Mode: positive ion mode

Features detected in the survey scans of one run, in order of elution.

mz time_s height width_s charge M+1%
829.960 254 8.0e3 2 2 88
829.709 254 5.2e3 2 2 151
239.969 254 9.1e3 3 - -
307.181 255 7.7e3 2 1 21
282.903 255 3.8e3 14 - -
314.135 256 6.1e3 3 - -
147.040 256 2.9e3 2 - -
290.073 256 1.0e4 4 1 14
272.936 256 8.4e3 5 - -
929.126 256 3.6e3 6 - -
479.142 256 1.8e4 3 1 19
439.165 256 5.6e3 3 - -
470.137 256 3.0e3 2 - -
292.073 257 4.6e3 4 - -
202.217 258 9.9e3 3 1 15
858.483 259 4.3e3 3 - -
858.231 259 4.3e3 3 2 70
219.899 260 4.1e3 51 - -
199.186 260 1.1e4 4 - -
199.183 261 1.0e4 2 1 11
262.236 261 7.5e3 2 - -
112.979 262 1.2e4 256 - -
236.999 262 3.2e3 11 - -
154.005 262 2.8e3 129 - -
902.640 263 3.1e3 2 2 63
163.076 263 4.8e3 3 - -
245.138 264 7.9e3 3 - -
244.229 264 3.3e3 2 - -
226.218 264 3.9e3 3 - -
323.083 264 3.1e3 3 - -
246.151 264 7.5e3 4 - -
216.101 264 3.2e3 2 - -
210.186 265 3.4e3 3 - -
330.198 267 2.8e3 2 - -
657.231 269 3.8e3 7 1 40
282.907 270 3.8e3 4 - -
759.572 270 2.8e3 34 - -
192.138 270 2.8e3 3 - -
316.055 271 1.2e4 2 - -
188.919 271 1.0e4 1 - -
280.096 271 6.1e3 3 - -
272.936 271 9.2e3 14 - -
181.123 272 3.4e3 3 - -
557.222 273 5.4e3 2 1 34
239.969 275 9.4e3 4 - -
272.933 275 9.1e3 9 - -
287.173 276 1.2e4 2 1 13
282.903 277 3.9e3 7 - -
367.136 277 9.6e3 3 1 17
250.177 279 1.5e4 7 - -
219.896 279 4.7e3 3 - -
279.092 280 1.0e4 23 - -
272.936 280 9.4e3 4 - -
260.925 280 4.1e3 176 - -
301.076 280 3.8e3 36 - -
231.909 280 6.7e3 47 - -
362.191 281 5.6e3 3 - -
219.899 281 4.9e3 25 - -
271.188 282 1.0e4 3 - -
247.179 283 3.7e3 2 - -
344.211 283 5.0e3 3 1 29
257.975 284 4.6e3 4 - -
308.125 284 5.2e3 3 - -
270.171 284 3.0e3 3 - -
156.041 285 5.3e3 273 2 18
272.936 285 8.9e3 2 - -
236.999 286 3.3e3 28 - -
147.035 287 2.8e3 34 - -
359.290 287 7.4e3 3 1 23
260.166 287 3.0e3 3 - -
279.096 288 8.0e3 3 - -
247.894 288 2.8e3 10 - -
126.989 289 4.2e3 184 - -
231.907 289 6.8e3 7 - -
353.157 290 6.1e3 3 - -
279.092 290 7.8e3 41 - -
239.966 291 1.1e4 41 - -
272.936 291 9.0e3 5 - -
171.993 291 4.2e3 229 - -
257.979 291 5.2e3 26 - -
309.132 291 1.2e4 3 1 14
365.275 291 4.1e3 3 - -
475.242 292 3.2e3 3 - -
255.157 292 4.5e3 2 - -
272.933 293 9.6e3 12 - -
350.142 294 3.6e3 3 - -
282.903 294 4.5e3 11 - -
171.139 294 3.8e3 3 - -
414.300 294 2.9e3 3 - -
256.266 294 3.0e3 3 - -
231.910 295 5.8e3 2 - -
208.943 296 5.8e3 161 - -
231.907 297 6.0e3 3 - -
318.299 297 4.6e3 3 1 21
90.507 297 4.4e3 15 - -
344.219 298 3.1e3 3 - -
245.080 299 5.9e3 3 - -
219.899 299 5.0e3 13 - -
149.024 299 3.0e3 2 - -
385.306 299 9.5e3 3 - -
282.907 299 4.2e3 7 - -
288.291 300 1.3e4 3 1 19
358.227 300 4.6e3 3 - -
316.055 301 1.3e4 1 - -
188.919 301 1.2e4 1 - -
280.098 301 8.1e3 1 - -
231.909 301 8.1e3 63 - -
151.035 301 7.1e3 114 1 15
229.142 301 3.6e3 12 - -
199.944 301 2.9e3 7 - -
247.891 301 2.9e3 5 - -
272.936 301 9.9e3 10 - -
169.977 301 3.1e3 112 - -
218.151 302 4.4e3 161 - -
128.951 302 1.6e4 350 - -
272.257 303 1.1e4 3 - -
254.246 303 6.7e3 2 1 22
82.014 303 4.0e3 244 - -
260.238 303 3.1e3 3 - -
129.979 304 3.2e3 237 - -
126.988 304 4.5e3 8 - -
272.933 305 9.6e3 2 - -
239.966 306 1.2e4 59 - -
257.979 306 5.0e3 6 - -
465.345 306 2.8e3 3 - -
219.896 306 4.9e3 5 - -
443.233 306 7.4e3 3 1 29
318.107 307 1.0e4 3 1 17
535.205 307 1.0e4 3 1 21
244.264 307 6.5e3 2 - -
282.907 307 4.3e3 2 - -
316.284 309 5.5e3 3 1 19
254.249 310 8.7e3 2 1 17
329.003 310 3.1e3 4 - -
350.987 310 5.1e3 4 - -
348.990 310 4.9e3 4 - -
348.214 310 4.8e3 3 - -
327.008 310 3.2e3 4 - -
219.899 310 5.1e3 11 - -
167.549 310 3.2e3 37 - -
251.000 310 2.9e3 4 - -
214.252 311 1.9e4 3 1 15
272.936 311 9.2e3 2 - -
327.178 311 2.9e3 3 - -
184.003 312 1.2e4 258 - -
419.239 312 3.1e3 3 - -
388.309 312 3.3e3 4 - -
256.299 313 6.3e3 3 1 22
467.359 313 4.0e3 2 1 21
288.291 313 3.9e3 3 - -
239.969 313 1.1e4 3 - -
247.894 313 2.9e3 16 - -
147.035 314 2.8e3 18 - -
344.281 315 9.4e3 3 - -
261.110 315 3.3e3 25 - -
236.999 315 3.2e3 30 - -
301.075 315 3.2e3 27 - -
216.950 315 2.9e3 77 - -
158.961 316 1.0e4 129 - -
282.907 316 4.4e3 6 - -
229.142 316 2.8e3 6 - -
282.903 316 4.4e3 14 - -
238.216 317 5.1e3 3 - -
272.936 318 9.9e3 3 - -
839.261 318 5.6e3 3 1 29
839.460 318 6.7e3 3 - -
839.660 318 6.3e3 3 - -
847.047 318 3.7e3 3 - -
847.251 318 3.5e3 3 - -
846.855 318 3.3e3 3 1 36
839.057 318 2.8e3 3 - -
839.863 318 4.4e3 3 - -
176.972 318 3.4e3 165 - -
219.899 319 4.6e3 11 - -
219.896 319 4.5e3 4 - -
209.191 320 5.0e3 5 1 21
298.276 321 6.6e3 3 - -
324.235 322 1.4e4 3 1 22
168.027 322 3.3e3 12 - -
272.936 323 9.1e3 4 - -
605.551 323 3.7e3 53 - -
261.110 323 3.5e3 37 - -
453.171 325 6.8e3 6 - -
415.211 325 6.6e3 3 1 26
514.317 325 4.4e3 3 1 32
362.173 327 5.4e3 3 - -
147.035 327 2.8e3 16 - -
238.109 327 1.8e4 3 2 26
325.138 327 8.3e3 3 1 22
307.129 327 7.4e3 3 1 13
159.077 327 6.8e3 3 - -
268.261 327 5.4e3 3 1 23
521.217 327 4.8e3 3 1 27
482.323 327 4.5e3 3 1 27
482.317 328 3.8e3 3 - -
217.107 328 2.8e3 3 - -
256.954 328 3.8e3 56 - -
288.200 329 1.0e4 3 1 14
300.289 329 7.6e3 3 1 18
301.132 329 3.4e3 1 - -
337.234 329 4.5e3 5 - -
370.355 329 3.6e3 21 - -
293.210 330 9.5e3 6 1 16
395.325 330 6.2e3 3 1 29
435.317 330 2.8e3 3 - -
457.229 330 5.5e3 3 1 27
226.145 330 3.8e3 3 - -
311.147 330 2.8e3 3 - -
88.953 331 1.5e4 3 - -
318.879 331 1.0e4 2 - -
101.951 331 7.3e3 3 - -
273.955 331 6.0e3 30 - -
100.112 331 2.9e3 4 - -
790.553 331 3.1e3 52 - -
137.987 331 3.0e3 121 - -
539.209 331 1.6e4 3 1 22
272.933 332 9.2e3 4 - -
282.907 332 4.1e3 3 - -
531.266 332 4.4e3 3 1 29
272.200 333 1.2e4 3 1 19
256.168 333 6.0e3 3 - -
257.979 333 4.3e3 30 - -
258.281 334 6.3e3 3 1 18
217.107 334 3.1e3 6 - -
288.200 334 1.6e4 3 1 16
219.899 336 4.3e3 9 - -
146.980 336 2.8e3 8 - -
440.335 336 3.6e3 3 1 24
455.384 337 1.4e4 3 1 25
272.933 337 9.0e3 3 - -
382.316 337 7.5e3 3 1 23
175.133 337 6.9e3 3 - -
375.213 337 3.4e3 3 - -
104.107 338 5.4e3 3 - -
321.129 338 5.3e3 3 1 18
264.268 338 3.2e3 3 - -
253.633 338 4.6e3 3 2 30
282.277 339 8.4e3 3 1 18
263.198 339 2.9e3 3 - -
126.989 340 4.6e3 80 - -
247.891 340 2.8e3 25 - -
396.310 340 4.0e3 3 1 28
379.293 340 3.9e3 3 1 24
282.903 340 4.4e3 11 - -
272.933 341 8.7e3 3 - -
236.999 341 2.9e3 8 - -
217.107 341 2.9e3 3 - -
384.295 341 3.6e3 3 1 24
389.253 341 3.0e3 3 - -
494.322 341 8.7e3 3 1 22
542.324 341 3.9e3 3 1 30
168.023 341 2.9e3 45 - -
350.256 342 6.8e3 5 - -
446.309 342 2.8e3 3 - -
316.321 343 3.2e3 3 - -
185.115 343 4.9e3 75 - -
272.936 344 8.2e3 9 - -
273.169 344 3.3e3 3 - -
149.060 345 8.6e3 3 - -
267.286 345 7.2e3 3 - -
264.268 345 5.9e3 3 - -
384.240 345 3.1e3 3 - -
322.270 345 8.1e3 3 1 23
252.269 345 6.5e3 3 1 22
445.339 346 4.0e3 3 1 26
490.223 347 3.1e3 3 1 29
245.618 347 3.0e3 3 - -
474.253 347 2.8e3 3 - -
516.307 348 9.7e3 3 1 24
308.615 348 3.0e3 3 2 37
236.999 348 2.8e3 8 - -
104.107 348 1.8e4 3 1 4
374.323 348 7.1e3 4 1 23
578.276 348 5.7e3 3 1 27
267.139 348 5.0e3 3 - -
526.291 349 3.3e3 3 1 22
242.285 349 1.5e4 3 - -
502.292 350 2.0e4 7 1 23
456.308 350 3.6e3 2 - -
659.246 350 5.5e3 3 1 32
268.656 350 4.9e3 3 - -
219.896 350 3.6e3 1 - -
498.354 351 1.5e4 3 1 23
361.273 351 1.3e4 4 1 25
643.277 351 3.2e3 4 1 41
217.104 351 2.9e3 12 - -
258.278 351 1.5e4 3 1 16
321.262 352 1.8e4 3 1 17
304.301 352 1.1e4 3 1 20
511.157 352 1.7e4 3 1 27
527.131 352 1.2e4 3 1 23
219.899 352 3.5e3 3 - -
229.139 352 3.2e3 23 - -
526.290 353 5.3e3 3 - -
355.206 353 2.9e3 3 - -
478.291 353 1.1e4 3 1 21
256.299 353 5.7e3 3 1 17
605.551 354 4.0e3 28 - -
330.301 354 7.7e3 3 1 20
324.284 354 3.6e3 3 - -
542.321 354 1.3e4 3 1 24
270.625 354 3.6e3 2 - -
540.240 354 3.5e3 3 1 29
524.270 354 3.4e3 3 1 27
497.196 354 3.4e3 3 1 26
279.647 355 2.1e4 3 2 30
272.936 355 7.7e3 4 - -
321.623 355 4.3e3 3 2 37
229.142 355 2.9e3 2 - -
271.660 355 2.8e3 3 2 46
384.359 355 3.5e3 3 - -
219.896 355 3.3e3 3 - -
291.646 355 1.1e4 3 2 33
566.323 355 5.0e3 3 - -
343.333 355 3.3e3 3 - -
229.139 357 3.0e3 2 - -
579.293 357 6.1e3 3 1 27
442.352 357 1.5e4 4 1 25
635.248 357 4.7e3 3 1 34
619.283 357 3.5e3 3 1 29
570.279 358 6.6e3 3 1 29
239.969 358 8.8e3 2 - -
349.101 358 5.0e3 3 2 32
503.187 358 3.7e3 2 - -
585.281 358 2.9e3 3 - -
643.280 358 2.0e4 3 1 30
330.129 358 1.3e4 4 2 27
621.301 358 7.1e3 3 1 28
522.282 358 5.0e3 3 1 26
219.896 359 3.0e3 2 - -
303.648 359 1.3e4 3 2 30
546.280 359 8.3e3 2 1 27
302.214 359 3.0e3 2 - -
229.139 359 3.0e3 12 - -
337.273 360 6.9e3 5 1 20
165.991 360 3.1e3 4 - -
479.185 360 1.2e4 3 1 23
524.273 360 1.0e4 3 - -
473.196 360 1.0e4 3 1 22
500.273 360 9.7e3 3 1 23
497.197 360 9.2e3 3 1 20
258.623 360 8.4e3 3 2 30
516.240 360 8.2e3 3 1 23
540.239 360 7.8e3 3 1 26
590.321 360 7.3e3 3 1 28
484.280 360 3.8e3 3 - -
455.186 360 3.1e3 4 - -
188.919 361 9.8e3 2 - -
318.877 361 8.7e3 2 - -
319.196 361 4.1e3 3 - -
279.092 361 8.8e3 53 - -
321.624 361 1.9e4 3 2 35
628.293 361 1.4e4 3 1 27
544.576 361 1.3e4 2 - -
520.752 361 1.3e4 2 - -
621.282 361 1.2e4 2 1 25
539.312 361 9.6e3 2 2 52
558.293 361 9.0e3 2 1 28
551.311 361 7.7e3 2 - -
483.246 361 7.4e3 3 - -
313.634 361 7.4e3 3 2 42
333.622 361 7.3e3 3 2 36
588.314 361 6.1e3 3 1 32
627.295 361 5.6e3 3 - -
645.281 361 4.9e3 3 1 34
582.295 361 4.4e3 3 - -
325.634 361 3.0e3 3 - -
619.256 361 2.9e3 3 1 39
177.955 361 2.8e3 14 - -
271.660 362 1.3e4 3 2 48
437.369 362 2.9e3 3 - -
457.400 362 1.7e4 4 1 26
327.075 362 4.0e3 4 1 25
325.320 362 3.9e3 4 1 26
436.283 362 3.3e3 3 - -
219.899 363 2.9e3 3 - -
354.282 363 2.9e3 2 - -
313.235 364 3.6e3 9 - -
219.896 364 3.2e3 3 - -
257.979 364 3.2e3 7 - -
530.287 364 3.5e3 6 1 26
217.104 364 3.5e3 8 - -
289.153 364 3.5e3 3 - -
472.340 365 7.3e3 3 1 35
165.046 365 2.8e3 19 - -
272.933 365 7.8e3 18 - -
81.521 366 1.9e4 182 - -
239.966 366 9.8e3 19 - -
466.292 366 5.9e3 3 1 24
219.896 366 3.2e3 8 - -
169.046 367 4.1e3 20 - -
125.086 367 3.0e3 49 - -
468.346 367 4.5e3 2 - -
165.046 367 2.8e3 19 - -
235.169 367 2.1e4 3 1 16
330.336 367 1.3e4 3 1 20
363.288 367 2.9e3 5 - -
386.326 368 1.5e4 3 1 27
282.903 368 4.3e3 34 - -
508.339 368 1.7e4 3 1 23
